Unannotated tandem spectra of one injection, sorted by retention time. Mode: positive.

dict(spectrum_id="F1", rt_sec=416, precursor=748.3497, peaks=[
    (145.0637, 37),
    (163.0731, 100),
    (296.2578, 38),
    (318.2354, 90),
    (320.2644, 20),
    (423.2805, 46),
    (453.2834, 24),
    (453.3436, 24),
    (713.3464, 45),
    (713.4275, 60)
])

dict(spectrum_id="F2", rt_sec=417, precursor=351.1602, peaks=[
    (258.0718, 23),
    (274.0715, 30),
    (277.1203, 36),
    (289.0866, 37),
    (290.0910, 41),
    (305.1169, 28),
    (320.1415, 79),
    (321.1242, 26),
    (336.1359, 100),
    (351.1610, 64)
])

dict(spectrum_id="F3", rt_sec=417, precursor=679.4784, peaks=[
    (181.0988, 38),
    (350.2409, 97),
    (350.2611, 24),
    (463.3279, 37),
    (463.3467, 40),
    (562.3835, 44),
    (562.4022, 61),
    (661.4630, 100),
    (661.5023, 22),
    (662.4650, 25)
])

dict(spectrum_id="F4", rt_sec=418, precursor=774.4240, peaks=[
    (147.0804, 62),
    (153.0884, 38),
    (159.0816, 26),
    (177.0953, 14),
    (211.1273, 30),
    (223.1261, 45),
    (223.1389, 46),
    (318.2529, 91),
    (320.2504, 100),
    (477.3033, 67)
])

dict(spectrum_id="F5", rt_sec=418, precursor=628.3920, peaks=[
    (263.2433, 16),
    (280.2638, 100),
    (296.2544, 21),
    (297.2590, 38),
    (318.2405, 98),
    (330.1711, 27),
    (350.2699, 23),
    (575.3703, 32),
    (593.3770, 23),
    (610.2425, 20)
])

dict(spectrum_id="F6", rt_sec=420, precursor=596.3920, peaks=[
    (127.1105, 2),
    (245.2282, 2),
    (263.2367, 4),
    (264.2415, 2),
    (279.2341, 2),
    (280.2611, 11),
    (281.2667, 14),
    (297.2604, 1),
    (298.2677, 2),
    (318.2410, 100)
])

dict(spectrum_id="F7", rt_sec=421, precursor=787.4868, peaks=[
    (279.2318, 31),
    (296.2593, 93),
    (439.2975, 28),
    (457.3460, 16),
    (490.3018, 20),
    (490.3782, 23),
    (492.2337, 100),
    (492.2617, 30),
    (509.2957, 27),
    (787.4807, 59)
])

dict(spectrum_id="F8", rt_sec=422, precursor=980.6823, peaks=[
    (624.3934, 5),
    (692.4358, 2),
    (737.4832, 3),
    (805.5676, 10),
    (850.5501, 4),
    (850.5834, 14),
    (927.5909, 5),
    (935.6333, 8),
    (963.6439, 100),
    (963.6767, 89)
])

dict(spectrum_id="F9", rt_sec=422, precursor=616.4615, peaks=[
    (291.1114, 12),
    (311.1929, 11),
    (318.2404, 100),
    (319.2390, 96),
    (320.2505, 14),
    (320.2596, 25),
    (321.2664, 34),
    (459.2788, 14),
    (599.4258, 10),
    (599.4498, 12)
])

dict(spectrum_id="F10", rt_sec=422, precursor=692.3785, peaks=[
    (127.1074, 7),
    (263.1344, 30),
    (318.2529, 25),
    (319.2461, 71),
    (320.2582, 33),
    (395.1808, 100),
    (397.1964, 49),
    (414.2054, 25),
    (621.4264, 53),
    (692.3800, 32)
])

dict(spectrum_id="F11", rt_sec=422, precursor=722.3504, peaks=[
    (131.0505, 26),
    (163.0726, 30),
    (215.0669, 11),
    (215.0770, 8),
    (307.0955, 100),
    (339.1213, 87),
    (427.2188, 20),
    (427.2874, 12),
    (669.4394, 5),
    (705.3366, 10)
])

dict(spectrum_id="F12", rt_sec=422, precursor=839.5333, peaks=[
    (177.1237, 4),
    (261.2236, 5),
    (279.2293, 29),
    (291.1009, 4),
    (296.2596, 100),
    (323.1172, 4),
    (543.3633, 7),
    (767.5009, 12),
    (822.4300, 27),
    (839.5367, 3)
])

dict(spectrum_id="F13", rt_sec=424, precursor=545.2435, peaks=[
    (159.0003, 7),
    (161.0596, 6),
    (162.0626, 7),
    (292.1039, 16),
    (323.1284, 13),
    (324.1324, 20),
    (479.2094, 10),
    (479.2256, 10),
    (513.2969, 10),
    (545.2394, 100)
])

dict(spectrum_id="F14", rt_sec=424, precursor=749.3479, peaks=[
    (69.0355, 58),
    (155.0697, 84),
    (241.1062, 46),
    (259.1207, 42),
    (327.1441, 30),
    (345.1594, 18),
    (431.1823, 25),
    (431.1967, 29),
    (517.2284, 11),
    (749.3373, 100)
])

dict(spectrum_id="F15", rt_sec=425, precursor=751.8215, peaks=[
    (69.0351, 42),
    (155.0708, 100),
    (297.0664, 41),
    (367.1433, 23),
    (383.0993, 47),
    (735.4920, 65)
])

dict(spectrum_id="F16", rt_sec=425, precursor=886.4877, peaks=[
    (247.1432, 7),
    (493.2870, 7),
    (513.2936, 4),
    (595.3257, 11),
    (739.4197, 4),
    (787.4193, 14),
    (841.4437, 3),
    (858.4922, 21),
    (868.4843, 6),
    (886.4836, 100)
])

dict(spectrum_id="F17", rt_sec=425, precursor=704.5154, peaks=[
    (89.0617, 9),
    (131.0675, 4),
    (177.1157, 16),
    (221.1413, 5),
    (281.2658, 10),
    (318.2414, 26),
    (387.2431, 12),
    (407.3386, 3),
    (687.4797, 22),
    (704.5144, 100)
])

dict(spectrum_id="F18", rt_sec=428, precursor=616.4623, peaks=[
    (133.0869, 2),
    (318.2398, 88),
    (318.2995, 3),
    (319.2440, 100),
    (319.2914, 3),
    (320.2549, 12),
    (321.2581, 7),
    (599.4133, 2),
    (599.4453, 2),
    (616.4583, 9)
])

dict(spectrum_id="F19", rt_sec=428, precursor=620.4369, peaks=[
    (89.0615, 9),
    (133.0851, 14),
    (165.0916, 6),
    (177.1118, 9),
    (233.1906, 11),
    (277.2188, 19),
    (318.2381, 6),
    (491.2923, 8),
    (603.4113, 53),
    (620.4320, 100)
])

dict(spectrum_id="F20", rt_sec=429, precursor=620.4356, peaks=[
    (89.0593, 9),
    (133.0860, 11),
    (177.1099, 5),
    (233.1899, 9),
    (277.2151, 14),
    (296.2594, 5),
    (491.2869, 4),
    (559.3741, 4),
    (603.4048, 36),
    (620.4323, 100)
])

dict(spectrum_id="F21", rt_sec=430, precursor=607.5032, peaks=[
    (86.0975, 3),
    (166.0573, 13),
    (184.0712, 31),
    (279.2303, 43),
    (296.2552, 100)
])

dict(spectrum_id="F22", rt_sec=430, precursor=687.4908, peaks=[
    (147.0786, 23),
    (215.1434, 17),
    (296.2545, 58),
    (318.2401, 40),
    (319.2455, 20),
    (373.1893, 36),
    (390.2411, 19),
    (392.2574, 75),
    (585.2466, 100),
    (687.4935, 20)
])

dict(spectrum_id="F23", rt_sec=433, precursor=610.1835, peaks=[
    (262.2164, 23),
    (266.9966, 31),
    (279.2305, 67),
    (280.2609, 22),
    (296.2590, 40),
    (297.2530, 25),
    (297.2614, 22),
    (326.9546, 26),
    (355.0653, 100),
    (355.0872, 43)
])

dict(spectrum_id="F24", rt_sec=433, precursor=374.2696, peaks=[
    (70.0665, 7),
    (80.0512, 38),
    (88.0758, 16),
    (131.0882, 5),
    (134.0668, 7),
    (148.0885, 6),
    (150.1102, 6),
    (312.3282, 100),
    (333.1534, 13),
    (356.3514, 9)
])

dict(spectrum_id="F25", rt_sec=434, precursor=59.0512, peaks=[
    (41.0412, 5),
    (42.0135, 12),
    (42.8915, 2),
    (43.0199, 100),
    (43.0437, 2),
    (43.7206, 2),
    (44.0260, 2),
    (44.0331, 1),
    (53.0050, 5),
    (59.0506, 4)
])

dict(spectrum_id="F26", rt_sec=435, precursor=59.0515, peaks=[
    (41.0430, 8),
    (41.0554, 1),
    (42.0145, 11),
    (43.0216, 100),
    (44.0294, 4),
    (53.0042, 5),
    (59.0526, 9)
])

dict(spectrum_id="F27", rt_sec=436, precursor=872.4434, peaks=[
    (191.0692, 30),
    (207.0644, 90),
    (209.0795, 14),
    (225.0732, 35),
    (309.1191, 14),
    (309.1359, 100),
    (524.3214, 9),
    (577.3423, 9),
    (801.5090, 22),
    (837.4378, 34)
])

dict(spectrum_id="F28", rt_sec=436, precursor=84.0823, peaks=[
    (41.0268, 2),
    (41.0425, 17),
    (42.0366, 100),
    (43.0579, 15),
    (53.0023, 4),
    (57.9355, 11),
    (67.9887, 2),
    (68.0522, 5)
])

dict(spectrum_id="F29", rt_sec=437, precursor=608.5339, peaks=[
    (121.1000, 3),
    (127.1121, 4),
    (135.1180, 4),
    (233.2267, 4),
    (261.2201, 6),
    (279.2298, 22),
    (281.2569, 4),
    (296.2578, 100),
    (297.2673, 4),
    (313.2379, 3)
])

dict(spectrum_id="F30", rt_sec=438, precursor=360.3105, peaks=[
    (60.0440, 20),
    (71.0493, 4),
    (95.0871, 29),
    (282.2800, 40),
    (301.2014, 100)
])

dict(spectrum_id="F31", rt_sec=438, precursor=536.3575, peaks=[
    (147.0632, 28),
    (163.0812, 11),
    (236.1478, 13),
    (281.0493, 100),
    (320.2676, 39),
    (326.9705, 10),
    (341.0246, 16),
    (415.0395, 22),
    (503.0918, 15),
    (519.1485, 10)
])

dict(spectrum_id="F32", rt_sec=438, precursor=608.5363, peaks=[
    (83.0844, 3),
    (233.2270, 9),
    (243.2128, 8),
    (261.2202, 8),
    (279.2343, 22),
    (295.2038, 5),
    (296.2577, 100),
    (296.2854, 3),
    (311.1249, 4),
    (350.1673, 3)
])

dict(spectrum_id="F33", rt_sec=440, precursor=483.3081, peaks=[
    (67.0579, 4),
    (101.0599, 10),
    (121.1003, 28),
    (131.0873, 12),
    (205.0650, 22),
    (233.1630, 8),
    (465.3435, 100),
    (483.3013, 79)
])

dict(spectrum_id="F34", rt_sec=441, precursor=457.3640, peaks=[
    (97.1024, 6),
    (105.0675, 7),
    (119.0874, 11),
    (121.0957, 18),
    (137.1350, 4),
    (217.1004, 19),
    (240.2309, 100),
    (297.1483, 17),
    (416.3160, 7),
    (416.3282, 20)
])

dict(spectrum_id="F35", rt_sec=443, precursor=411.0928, peaks=[
    (81.0692, 5),
    (93.0714, 5),
    (121.1052, 6),
    (133.1005, 6),
    (135.1148, 9),
    (147.1176, 5),
    (197.1299, 4),
    (207.0325, 13),
    (376.2348, 15),
    (411.0945, 100)
])

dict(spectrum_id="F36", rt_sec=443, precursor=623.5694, peaks=[
    (123.1163, 18),
    (198.1841, 21),
    (245.2252, 18),
    (263.2441, 35),
    (273.2533, 33),
    (280.2657, 100),
    (281.2457, 33),
    (291.2745, 30),
    (298.2785, 76),
    (308.2946, 68)
])

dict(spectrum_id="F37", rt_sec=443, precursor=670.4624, peaks=[
    (245.2206, 19),
    (263.2378, 100),
    (280.2590, 59),
    (281.2477, 55),
    (298.2676, 85),
    (329.2584, 34),
    (329.2800, 22),
    (635.3950, 47),
    (635.4212, 31),
    (635.4461, 62)
])

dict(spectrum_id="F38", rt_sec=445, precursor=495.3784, peaks=[
    (95.0830, 11),
    (170.1162, 15),
    (171.1070, 26),
    (184.0748, 60),
    (185.0791, 15),
    (216.1209, 100),
    (245.2292, 27),
    (280.2548, 14),
    (442.3594, 24),
    (477.3610, 25)
])

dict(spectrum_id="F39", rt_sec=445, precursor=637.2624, peaks=[
    (296.2608, 4),
    (517.2081, 11),
    (529.2106, 14),
    (545.2179, 100),
    (573.2029, 11),
    (577.2119, 15),
    (605.2101, 15),
    (605.2335, 67),
    (619.4016, 12)
])

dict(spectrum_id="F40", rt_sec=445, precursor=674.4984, peaks=[
    (89.0684, 16),
    (133.0847, 11),
    (163.1499, 3),
    (348.2830, 15),
    (349.2257, 7),
    (349.2706, 20),
    (349.2890, 2),
    (674.5073, 100)
])

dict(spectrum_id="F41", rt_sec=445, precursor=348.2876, peaks=[
    (95.0515, 1),
    (105.0713, 7),
    (107.0493, 22),
    (121.0625, 8),
    (133.0661, 37),
    (145.0672, 2),
    (163.0770, 17),
    (181.0868, 3),
    (300.3159, 7),
    (348.2884, 100)
])

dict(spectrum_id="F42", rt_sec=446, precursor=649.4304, peaks=[
    (80.0521, 5),
    (123.1127, 9),
    (143.0669, 7),
    (167.0806, 7),
    (309.3047, 5),
    (322.2820, 10),
    (323.2450, 15),
    (462.2661, 18),
    (631.4323, 100),
    (631.4719, 47)
])

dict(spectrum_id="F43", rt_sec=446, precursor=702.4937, peaks=[
    (133.0838, 10),
    (227.1983, 70),
    (347.2207, 17),
    (355.3024, 17),
    (385.3224, 20),
    (385.3348, 13),
    (666.5941, 100),
    (666.6156, 29),
    (667.6235, 17),
    (685.4465, 64)
])

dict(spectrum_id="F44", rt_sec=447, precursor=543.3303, peaks=[
    (69.0737, 2),
    (235.1289, 12),
    (277.1413, 100),
    (543.3360, 17)
])

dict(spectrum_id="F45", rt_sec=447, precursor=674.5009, peaks=[
    (85.0976, 35),
    (89.0634, 29),
    (348.2861, 12),
    (349.2885, 12),
    (353.2036, 35),
    (395.1745, 50),
    (419.2073, 26),
    (519.2347, 71),
    (607.2620, 100),
    (657.4673, 64)
])

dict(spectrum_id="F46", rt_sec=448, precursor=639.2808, peaks=[
    (245.2190, 8),
    (298.2776, 8),
    (308.2873, 23),
    (547.2209, 8),
    (547.2459, 17),
    (575.2554, 6),
    (603.3957, 9),
    (607.2537, 100),
    (607.2816, 34),
    (639.2771, 12)
])

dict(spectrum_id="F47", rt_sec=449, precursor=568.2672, peaks=[
    (80.0509, 100),
    (105.0695, 41),
    (184.0723, 22),
    (249.1108, 24),
    (369.1707, 8),
    (489.2173, 14),
    (515.3801, 10),
    (532.4724, 10),
    (550.4928, 30),
    (568.2733, 15)
])

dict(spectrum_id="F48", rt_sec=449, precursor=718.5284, peaks=[
    (89.0617, 20),
    (133.0833, 19),
    (346.2705, 22),
    (384.3249, 23),
    (401.3377, 36),
    (401.3571, 29),
    (665.5681, 20),
    (665.5930, 100),
    (701.6249, 83),
    (718.5181, 61)
])

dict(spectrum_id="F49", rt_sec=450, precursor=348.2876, peaks=[
    (87.0483, 4),
    (105.0720, 16),
    (107.0469, 26),
    (121.0637, 6),
    (121.1011, 3),
    (133.0658, 37),
    (163.0670, 8),
    (163.0833, 15),
    (181.0858, 13),
    (348.2921, 100)
])

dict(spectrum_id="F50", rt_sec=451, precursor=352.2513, peaks=[
    (67.0585, 17),
    (89.0575, 4),
    (89.0655, 15),
    (124.0060, 43),
    (131.0832, 14),
    (334.2256, 52),
    (334.2387, 100),
    (334.2571, 15)
])

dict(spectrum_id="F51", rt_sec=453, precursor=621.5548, peaks=[
    (67.0580, 3),
    (81.0698, 4),
    (137.1404, 3),
    (165.1276, 3),
    (279.2701, 3),
    (289.2483, 7),
    (306.2813, 3),
    (307.2632, 46),
    (324.2607, 11),
    (324.2862, 100)
])

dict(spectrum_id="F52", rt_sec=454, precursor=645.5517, peaks=[
    (89.0597, 4),
    (133.0891, 5),
    (298.2706, 2),
    (320.2510, 100),
    (321.2588, 2),
    (346.2684, 3),
    (347.2622, 6),
    (348.2834, 81),
    (558.2999, 1),
    (627.4808, 2)
])

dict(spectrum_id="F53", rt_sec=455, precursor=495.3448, peaks=[
    (57.0731, 4),
    (89.0609, 4),
    (170.1234, 7),
    (184.0715, 9),
    (442.3321, 11),
    (477.2848, 9),
    (477.3388, 12),
    (495.3448, 100)
])

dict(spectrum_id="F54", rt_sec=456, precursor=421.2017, peaks=[
    (80.0486, 17),
    (105.0719, 16),
    (137.0617, 20),
    (165.0554, 15),
    (171.0789, 50),
    (189.0900, 100),
    (221.1164, 66),
    (307.1067, 27),
    (365.1347, 55),
    (365.1555, 22)
])

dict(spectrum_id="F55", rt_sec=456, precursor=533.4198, peaks=[
    (135.1177, 16),
    (177.1640, 72),
    (201.1637, 19),
    (203.1808, 74),
    (205.1571, 77),
    (261.2176, 51),
    (353.2740, 17),
    (354.2769, 25),
    (409.3618, 100),
    (437.3549, 66)
])

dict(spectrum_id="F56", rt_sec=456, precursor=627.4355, peaks=[
    (245.2262, 21),
    (263.2317, 22),
    (263.2444, 11),
    (271.2097, 12),
    (280.2606, 79),
    (281.2468, 14),
    (298.2697, 100),
    (330.1692, 80),
    (357.2487, 24),
    (627.4282, 14)
])

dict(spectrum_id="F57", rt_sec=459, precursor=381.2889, peaks=[
    (94.0660, 54),
    (107.0833, 4),
    (136.1109, 22),
    (178.1601, 5),
    (213.1024, 61),
    (255.1479, 74),
    (297.1972, 100),
    (303.2183, 8),
    (339.2410, 75),
    (381.2868, 93)
])

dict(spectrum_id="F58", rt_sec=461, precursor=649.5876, peaks=[
    (149.1345, 4),
    (177.0521, 4),
    (193.1473, 4),
    (271.2432, 3),
    (307.2657, 53),
    (309.2680, 4),
    (324.2909, 100),
    (324.3183, 7),
    (325.2885, 21),
    (326.2987, 5)
])

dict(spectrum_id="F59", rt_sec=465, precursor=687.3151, peaks=[
    (298.2788, 11),
    (322.1154, 11),
    (346.2716, 51),
    (373.1917, 16),
    (390.2296, 16),
    (451.1577, 100),
    (483.1742, 88),
    (585.2449, 40),
    (634.4344, 15),
    (670.4347, 11)
])

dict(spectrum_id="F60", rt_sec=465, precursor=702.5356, peaks=[
    (89.0613, 12),
    (113.1346, 11),
    (133.0862, 10),
    (384.3375, 32),
    (385.3174, 15),
    (401.3513, 34),
    (666.5898, 100),
    (666.6252, 24),
    (667.6163, 34),
    (702.5377, 86)
])

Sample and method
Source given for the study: unidentified soil organisms
Mass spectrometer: TripleTOF 5600
Material: soil
Method: positive mode, TripleTOF 5600
Data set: Nitrogen deposition soil samples
Keywords: untargeted soil metabolomics
MassIVE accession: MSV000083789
